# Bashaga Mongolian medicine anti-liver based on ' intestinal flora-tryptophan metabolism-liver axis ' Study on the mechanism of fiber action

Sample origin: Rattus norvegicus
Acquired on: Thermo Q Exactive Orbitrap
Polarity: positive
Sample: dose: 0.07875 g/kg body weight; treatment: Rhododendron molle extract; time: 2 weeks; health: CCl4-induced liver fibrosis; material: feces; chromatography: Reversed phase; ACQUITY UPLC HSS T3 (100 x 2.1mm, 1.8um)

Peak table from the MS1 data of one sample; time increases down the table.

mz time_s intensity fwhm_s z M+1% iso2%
296.2948 449 2.9e5 9 - - -
103.5080 449 2.2e5 35 - - -
523.3724 449 2.1e5 46 - - -
435.3262 449 2.0e5 11 - - -
241.1797 449 1.8e5 52 - - -
192.9765 449 1.7e5 57 - - -
185.0235 449 1.6e5 11 - - -
393.3149 451 1.9e6 9 1 35 -
421.3101 451 1.5e6 9 1 28 -
455.3153 451 9.8e5 13 1 30 -
358.3680 451 8.5e5 11 1 27 -
360.2274 451 7.9e5 30 2 33 -
381.3149 451 6.5e5 11 - - -
506.3843 451 5.0e5 9 - - -
374.3628 451 4.5e5 13 - - -
441.3006 451 3.6e5 20 - - -
386.3268 451 3.3e5 7 - - -
195.0807 451 3.2e5 9 - - -
197.0962 451 3.2e5 9 - - -
298.1746 451 3.1e5 9 - - -
289.1685 451 2.9e5 9 - - -
123.0491 451 2.8e5 48 - - -
574.3948 451 2.5e5 20 - - -
102.5329 451 2.5e5 39 - - -
112.5197 451 2.3e5 15 - - -
331.7085 451 2.2e5 41 - - -
501.3195 451 2.0e5 35 - - -
662.4469 451 1.9e5 13 - - -
306.1911 451 1.9e5 22 - - -
491.2981 451 1.6e5 17 - - -
153.0111 451 1.5e5 44 - - -
417.3363 453 1.4e6 11 1 30 -
326.3780 453 1.3e6 9 - - -
401.3417 453 1.1e6 9 - - -
540.3687 453 7.6e5 7 - - -
184.0031 453 6.0e5 54 - - -
618.4211 453 3.2e5 22 1 49 -
225.0295 453 2.7e5 50 - - -
449.3261 453 2.6e5 15 - - -
442.3023 453 2.3e5 48 - - -
